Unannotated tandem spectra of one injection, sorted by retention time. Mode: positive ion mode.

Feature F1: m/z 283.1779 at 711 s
71.0502  15
91.0547  11
105.0715  29
106.0723  10
107.0932  14
108.1212  10
109.1046  12
119.0905  18
125.0562  10
125.0791  12
131.0838  38
132.0977  9
145.0921  11
147.0779  100
148.0823  24
164.0787  17
167.0310  10
179.1089  10
187.1480  15
188.1603  12
205.1590  33
215.1455  13
233.1485  13
239.0658  11
242.0555  28
243.0543  11
270.0562  37
271.0415  10

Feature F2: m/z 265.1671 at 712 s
71.0491  14
81.0694  7
83.0560  5
91.0565  17
93.0325  8
93.0603  7
105.0697  24
107.0835  6
109.1020  6
117.0676  10
119.0852  51
120.0865  7
125.0596  9
127.1137  5
131.0879  21
133.0987  12
137.0572  7
145.0978  14
146.0735  4
147.0797  100
148.0831  8
149.0596  5
161.1084  4
167.1012  5
179.1046  8
187.1491  8
205.1596  5
233.1507  8

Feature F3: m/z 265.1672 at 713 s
65.0385  7
69.0646  5
71.0489  32
77.0392  5
79.0536  8
81.0686  9
91.0535  20
93.0335  8
93.0688  11
95.0853  5
105.0686  29
107.0841  5
113.1007  6
119.0883  48
125.0620  10
131.0859  29
133.0999  12
145.0991  14
147.0807  100
147.1263  7
148.0829  8
149.0557  9
159.1195  6
163.0805  6
163.1095  7
187.1477  7
205.1581  5
233.1510  7

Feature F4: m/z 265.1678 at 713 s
65.0367  4
71.0480  27
72.0810  3
79.0534  6
91.0545  18
93.0324  10
93.0719  9
95.0867  5
99.0835  4
105.0708  26
107.0868  5
109.1025  4
113.0969  9
119.0861  46
120.0873  5
125.0595  17
127.1106  3
131.0869  23
133.1010  6
135.1143  4
145.1012  10
147.0810  100
148.0845  9
149.0601  7
159.1213  6
187.1442  4
205.1571  6
233.1560  6

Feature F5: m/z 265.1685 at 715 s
71.0487  18
79.0519  5
80.0514  6
81.0674  6
91.0533  19
93.0285  7
105.0690  26
106.0788  8
107.0881  8
109.1037  7
119.0846  49
120.0878  7
121.0700  6
125.0595  9
125.0934  7
131.0883  20
132.0874  8
133.0965  9
135.1153  5
137.0562  6
145.0981  6
147.0798  100
148.0827  14
151.0777  6
163.0862  8
187.1455  8
205.1655  8
233.1448  5

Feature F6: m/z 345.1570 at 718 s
93.0692  4
107.0858  6
109.1077  5
121.0613  5
145.0625  4
147.1112  6
159.1009  5
171.0793  6
187.0987  4
189.1317  5
203.1167  5
205.0878  17
209.1348  5
215.1159  7
227.1020  4
229.1188  5
231.1077  5
241.1268  7
267.1480  4
327.1576  100
328.1643  17
329.1582  6
330.0678  4

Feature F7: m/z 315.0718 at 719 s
110.0762  7
168.0054  10
171.0784  7
197.0691  8
197.1260  8
211.1198  9
227.0932  6
227.1318  7
295.2247  8
297.1351  5
300.0673  100
300.9582  7
301.0644  41

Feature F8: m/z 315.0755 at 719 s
95.1028  3
109.0637  2
161.1019  3
168.0065  8
171.0822  4
197.1542  2
269.1139  3
297.1401  3
300.0630  100
300.2194  2
301.0692  18
302.0936  7

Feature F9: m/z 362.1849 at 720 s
185.0936  4
205.0949  5
255.1515  4
327.1629  100
328.1617  28
328.2815  4
329.1691  4
345.1668  87
346.1718  22

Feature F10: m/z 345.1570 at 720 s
159.0818  3
161.0965  3
187.0987  2
201.1187  3
205.0885  9
209.0965  2
227.1192  4
245.1209  4
281.1494  3
327.1594  100
328.1621  22

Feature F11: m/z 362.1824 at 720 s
144.0822  3
205.0835  7
227.1016  4
245.1182  4
281.1559  4
327.1594  100
328.1642  22
329.2068  4
345.1682  90
346.1694  25
347.1651  3

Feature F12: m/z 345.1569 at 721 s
95.0845  3
159.0991  4
161.0578  2
161.0993  3
173.0953  3
177.0908  3
205.0881  11
207.0585  2
225.0887  2
225.1209  3
227.1005  5
239.1028  2
245.1171  4
327.1585  100
328.1623  29
329.1800  3

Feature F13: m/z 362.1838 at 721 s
161.0961  3
205.0885  5
206.0957  5
249.1883  3
271.0854  3
289.2637  3
327.1582  100
328.1614  26
345.1714  80
346.1739  18
347.1769  4

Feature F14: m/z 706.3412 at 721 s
162.1710  5
327.1516  36
328.1705  9
345.1711  100
346.1760  21
362.1709  6

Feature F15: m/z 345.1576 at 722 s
83.0996  2
107.0790  2
123.0913  3
159.0806  4
161.1004  3
171.0819  2
181.1026  2
201.1444  2
205.0879  7
227.1033  3
245.1138  3
253.1235  3
265.2087  2
283.1675  4
327.1590  100
327.3723  2
328.1584  26
329.1619  3
330.0484  2

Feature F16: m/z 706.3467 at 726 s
327.1610  41
327.2712  5
328.1623  14
345.1714  100
346.1671  19
347.1800  5
362.1992  10

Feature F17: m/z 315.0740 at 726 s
168.0036  4
300.0624  100
301.0651  15

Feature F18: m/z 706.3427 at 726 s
327.1604  40
328.1601  10
328.2128  3
345.1694  100
346.1700  26
347.1652  3
362.1987  9
362.3195  3
487.0945  3

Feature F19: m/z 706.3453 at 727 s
327.1577  39
327.2315  4
328.1617  9
328.2294  4
329.2221  3
345.1662  100
346.1687  17
347.1722  5
362.2000  9
363.2038  4
477.7170  2

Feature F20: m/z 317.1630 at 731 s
159.0799  13
160.0872  19
161.0937  11
168.0063  14
171.0834  17
173.0961  11
185.0894  11
187.0716  7
188.0846  8
192.0772  11
197.0959  8
199.1158  11
200.1088  11
201.1277  7
213.1405  12
215.1405  17
231.0986  10
241.1192  36
242.1347  7
255.1672  9
259.1333  32
281.1442  10
299.1655  36
300.0637  100
300.1642  7
301.0644  54
302.0684  9
315.0907  39

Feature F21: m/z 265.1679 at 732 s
71.0496  17
79.0530  8
81.0716  9
91.0565  18
93.0355  11
93.0741  7
94.0390  5
95.0850  6
105.0701  20
106.0738  6
107.0852  5
109.1031  5
113.0953  12
117.0703  7
119.0863  50
125.0592  13
131.0864  17
134.1228  4
135.0912  5
145.0993  11
147.0810  100
148.0790  8
149.0585  9
187.1441  4
187.1906  5
201.1404  4
205.1552  5
206.1666  5

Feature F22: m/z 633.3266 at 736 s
147.1049  2
215.1447  2
255.1805  11
259.1326  9
273.2231  2
299.1638  100
300.1700  30
301.1619  4
317.1729  38
318.1887  7
319.1799  3
534.4160  2

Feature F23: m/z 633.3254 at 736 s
215.1328  2
255.1796  7
256.1785  3
258.1823  2
259.1398  5
260.1389  3
299.1649  100
300.1709  18
301.1683  3
313.1669  2
317.1722  38
318.1740  8

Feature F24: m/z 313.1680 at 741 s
79.0579  6
125.0992  6
133.0855  6
160.0871  10
161.1019  9
171.0804  13
173.0959  8
201.0921  7
211.1083  6
213.0873  6
217.1360  5
225.1284  7
239.1042  11
243.0934  6
259.1391  12
269.2041  5
300.0620  100
301.0880  7

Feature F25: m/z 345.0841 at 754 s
163.1177  14
188.0780  11
229.1182  11
240.1163  11
257.1876  19
284.0720  44
301.0616  26
317.2404  11
329.0630  94
330.0763  100
331.0793  14

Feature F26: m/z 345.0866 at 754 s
98.9841  21
162.1286  12
205.0935  15
229.1029  13
239.1942  13
271.1181  21
284.0699  32
300.0638  21
301.0650  39
327.1905  14
329.0725  87
330.0770  100
331.0781  41
331.1274  12

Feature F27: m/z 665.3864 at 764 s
191.0705  39
192.0689  6
203.0659  8
205.0855  73
206.0880  14
215.1440  13
217.0878  4
219.1014  23
220.1040  5
221.1405  4
231.1020  12
245.1143  6
247.1335  8
259.1345  74
260.1368  21
269.1930  4
271.1991  12
297.1927  7
315.1944  100
316.1963  26
317.2089  5
403.2271  4
576.3517  4
593.3701  5
594.3483  4
611.3552  11
612.3699  5
628.4639  4

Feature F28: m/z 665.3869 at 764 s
69.0696  5
109.0994  3
111.1157  7
191.0686  29
203.0728  10
205.0854  67
206.0970  6
215.1467  8
217.0857  5
219.0979  24
220.1046  3
231.0986  6
245.1211  7
259.1300  78
260.1319  15
269.1787  5
271.2026  5
297.1737  5
299.2231  3
315.1979  100
316.2036  21
317.2075  7
317.2541  5
556.3272  3
557.4590  3
593.3965  6
611.3583  4
657.9998  3

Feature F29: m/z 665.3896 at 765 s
97.0995  3
109.1039  4
161.0941  3
191.0722  38
192.0695  5
203.0723  14
205.0845  49
206.0922  11
215.1415  8
216.1469  5
217.0841  6
219.0967  15
220.1018  5
220.1302  5
232.1001  3
233.1720  4
245.1176  12
259.1351  47
260.1397  8
271.2035  3
297.1930  7
315.1975  100
316.2019  23
317.2115  3
351.2366  3
528.3478  4
593.3588  6
629.4871  3

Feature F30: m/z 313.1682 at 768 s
69.0703  26
145.0652  15
147.0809  31
159.0802  48
161.0978  38
171.0818  29
173.0927  14
177.0562  15
185.0572  19
187.0783  17
187.1075  17
189.0545  17
191.0702  54
203.0702  35
205.0856  42
213.1285  17
215.0730  14
215.1413  37
217.0870  20
231.1043  25
239.1064  55
241.1228  60
253.1317  12
255.1362  16
257.1188  26
259.1330  100
269.1891  17
295.1738  13

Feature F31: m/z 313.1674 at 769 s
69.0695  39
83.0855  23
109.0995  17
147.0794  30
159.0800  44
161.0992  43
171.0817  66
172.0823  22
187.1090  25
191.0697  52
199.0749  19
203.0705  33
205.0858  50
211.1130  16
213.1285  29
215.1417  24
217.0798  18
231.1047  36
239.1080  100
241.1232  49
245.1204  17
253.1240  17
255.1404  26
257.1173  61
259.1313  62
267.1765  16
269.1895  25
295.1692  16

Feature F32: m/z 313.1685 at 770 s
69.0689  29
83.0854  12
109.1008  16
147.0768  18
159.0813  44
161.0939  28
171.0803  80
172.0820  13
185.0991  21
187.0747  13
189.0518  17
191.0718  32
203.0695  27
205.0852  37
213.1237  16
215.1399  19
217.0864  21
231.0981  24
239.1066  100
240.1116  18
241.1208  34
253.1223  17
255.1398  19
257.1204  42
258.1214  13
259.1321  30
269.1900  33
295.1674  21

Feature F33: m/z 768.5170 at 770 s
376.2593  100
377.2591  22
378.2563  5
393.2856  56
393.4599  2
394.2899  18
395.2825  4

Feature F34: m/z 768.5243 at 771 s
376.2608  100
376.4510  2
377.2639  26
378.2673  2
393.2856  69
393.4487  2
394.2864  20
395.3054  2

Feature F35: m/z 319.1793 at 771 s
93.0718  6
95.0830  8
145.0786  6
147.0821  4
159.1060  4
173.0952  4
189.0636  8
189.0906  9
191.0717  9
192.1209  6
201.1264  11
229.1184  8
231.0970  7
233.1592  6
243.1342  5
258.1949  5
299.1671  5
301.1787  100
302.1806  28

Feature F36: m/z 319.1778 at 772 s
81.0757  4
95.0826  3
97.1000  3
147.0834  5
161.0580  4
175.0788  6
185.1073  3
187.1122  4
187.1587  3
189.1260  9
191.0668  5
201.1194  8
203.0754  6
215.1416  10
217.0926  6
231.1005  4
233.1265  6
257.1903  9
258.2014  3
299.1604  4
301.1793  100
302.1792  13

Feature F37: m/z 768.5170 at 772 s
376.2603  100
377.2604  23
378.2574  4
393.2848  71
394.2858  18
395.2924  4

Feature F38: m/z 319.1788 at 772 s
113.0845  3
145.0667  2
147.0769  3
163.0670  2
173.0932  3
175.0755  2
175.1064  2
177.0589  2
185.0927  3
187.1173  4
188.1077  4
189.0853  4
191.0747  5
199.0698  3
201.1321  5
203.0665  4
215.1408  5
217.0801  4
229.1225  7
231.1017  4
245.1121  3
257.1818  7
258.1869  2
299.1645  3
300.1823  3
301.1792  100
302.1800  21
303.1714  3

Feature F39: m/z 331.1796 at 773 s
93.0676  6
146.1022  6
147.0707  8
161.0972  6
175.1168  8
175.1587  7
177.0495  8
187.1084  7
201.0828  6
205.0898  6
217.1176  8
219.1083  7
229.1280  11
231.1034  9
239.1094  8
241.1223  18
242.1287  6
243.1371  10
245.1288  6
255.1377  11
257.1554  8
259.1327  16
265.2181  6
269.1821  6
271.1330  100
272.1366  25
299.1589  6
313.1879  7

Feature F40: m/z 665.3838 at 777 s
69.0687  6
109.0994  7
191.0715  31
203.0717  18
205.0904  35
206.0881  9
215.1452  14
217.0869  6
218.0624  6
219.1051  18
245.1146  12
246.1157  5
247.1314  7
259.1340  61
260.1397  15
269.1926  9
271.2056  6
273.1451  6
297.1737  9
313.1725  7
315.1920  100
316.1991  17
317.2120  7
593.3431  12
593.4524  5
611.3599  7
612.3798  8
631.4351  6

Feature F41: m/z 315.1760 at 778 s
69.0703  37
97.1022  15
133.0684  25
145.0653  16
147.0815  39
159.0796  89
161.0974  73
162.0976  17
173.0952  44
175.1156  17
177.0529  39
187.0750  38
189.0597  22
191.0699  78
201.0889  16
201.1159  17
203.0687  62
205.0860  100
215.1440  62
217.0844  40
219.1025  50
227.1124  16
229.1263  41
231.1013  29
241.1216  79
245.1147  16
259.1302  80
260.1376  24

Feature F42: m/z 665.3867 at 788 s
109.1023  4
191.0696  35
192.0811  6
203.0700  17
205.0862  70
206.0892  10
215.1495  7
219.1020  29
231.1032  8
245.1130  12
259.1336  93
260.1372  19
261.1596  4
269.1945  5
271.2044  4
293.1978  4
297.1838  11
313.2040  4
314.1859  4
315.1962  100
316.1978  21
317.2068  7
324.2874  4
556.2939  4
593.3635  9
594.3679  4
611.3738  8
612.3932  4

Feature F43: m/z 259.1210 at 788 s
83.0843  7
117.0730  6
131.0853  8
143.0825  8
144.0603  7
145.0674  15
155.0901  5
158.0725  6
159.0780  44
160.0843  10
167.0824  6
171.0857  18
172.0893  6
173.0981  37
184.0886  7
185.0581  6
185.0921  10
185.1328  6
198.1033  8
199.0764  29
203.0678  46
213.1302  36
214.1482  7
215.1434  15
217.0907  20
223.1191  6
241.1238  100
242.1269  15

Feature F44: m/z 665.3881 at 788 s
109.1015  3
191.0713  29
192.0739  4
203.0710  10
205.0856  52
206.0902  6
215.1415  7
217.0813  3
219.1000  16
220.1029  4
231.1008  5
245.1163  7
246.1232  2
259.1328  75
260.1372  12
261.1328  3
269.1877  3
271.2060  2
297.1833  10
298.1892  3
313.1808  3
315.1946  100
316.1980  20
593.3529  6
594.3754  3
611.3658  5
612.3766  3

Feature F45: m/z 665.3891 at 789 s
109.1018  3
191.0698  33
192.0733  4
203.0711  11
204.0688  2
205.0865  58
206.0895  8
215.1431  11
216.1482  2
217.0841  3
219.1009  19
220.1078  3
231.1047  6
245.1174  11
247.1325  4
259.1327  86
260.1377  13
269.1940  3
271.2050  5
297.1868  8
298.1864  3
315.1945  100
316.1990  22
593.3561  7
594.3651  3
611.3708  6
612.3755  3
629.3960  2

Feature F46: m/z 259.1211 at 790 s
69.0698  6
129.0713  7
141.0690  6
143.0890  7
144.0599  6
145.0627  17
145.0958  6
157.0626  12
158.0704  12
159.0800  57
160.0891  8
171.0812  17
173.0960  52
174.0929  6
185.0613  15
185.0909  10
189.0538  8
198.1042  8
199.0788  17
203.0705  24
213.1276  30
214.1291  7
215.1452  14
217.0865  23
218.0854  6
241.1220  100
242.1254  15
243.1260  6

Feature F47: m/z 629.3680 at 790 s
109.0978  8
191.0723  20
192.0746  8
203.0738  7
205.0873  47
206.0836  6
215.1492  8
217.0796  7
219.1042  20
231.1012  6
241.1240  6
243.1414  7
245.1186  10
247.1342  6
259.1313  100
260.1372  17
297.1817  34
298.1848  9
315.1972  46
316.2089  9
365.2396  5
537.3065  5
555.3063  6
575.3383  5
593.3651  39
594.3672  14
611.3708  23
612.3696  9

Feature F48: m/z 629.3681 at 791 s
191.0686  25
192.0717  7
203.0877  8
205.0846  58
215.1397  9
217.0865  4
219.1028  9
229.1135  6
231.0983  7
241.1202  7
243.1339  9
245.1160  15
259.1319  100
260.1346  18
261.1367  5
297.1881  27
315.1932  51
316.1982  9
363.2202  5
398.2737  5
555.3010  5
575.3416  10
593.3586  41
594.3759  9
595.3612  5
611.3793  28
612.3726  10
629.3742  22

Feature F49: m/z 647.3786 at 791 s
191.0703  24
203.0688  10
205.0856  37
206.0866  5
215.1430  9
216.1451  3
217.0853  4
219.1027  8
243.1332  4
245.1184  7
259.1345  66
260.1368  12
271.2008  4
297.1836  27
298.1806  7
315.1945  100
316.1965  27
317.1992  5
555.3071  4
556.3104  4
575.3490  5
593.3568  25
593.4852  3
594.3599  8
611.3731  26
612.3751  10
629.3861  9
630.3815  8

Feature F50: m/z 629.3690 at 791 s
109.1002  7
123.1126  10
161.0939  6
189.1051  7
191.0712  30
192.0719  6
203.0750  17
205.0861  51
206.0868  9
215.1420  7
217.0837  7
219.1025  12
231.1121  9
243.1398  14
245.1170  14
259.1332  100
260.1306  21
297.1837  31
298.1882  12
315.1923  67
316.2048  8
407.2859  9
556.2938  6
593.3614  39
594.3627  14
595.3653  10
611.3671  38
612.3745  17

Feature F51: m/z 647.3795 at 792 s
191.0675  23
192.0709  5
203.0682  11
205.0852  43
206.0904  5
215.1435  7
219.1019  9
231.1000  6
245.1199  7
247.1329  5
259.1336  75
260.1339  12
269.1878  4
271.2063  4
297.1849  24
298.1851  4
313.1817  4
315.1956  100
316.1992  23
537.2968  6
555.2976  4
575.3484  3
593.3620  19
594.3620  8
611.3817  18
612.4034  8
629.3751  9
630.3907  6

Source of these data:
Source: Eremophila glabra
Instrument: micrOTOF-Q II
Material: leaf extract
Setting: southwestern temperate
Phylogenetic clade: h14
Project: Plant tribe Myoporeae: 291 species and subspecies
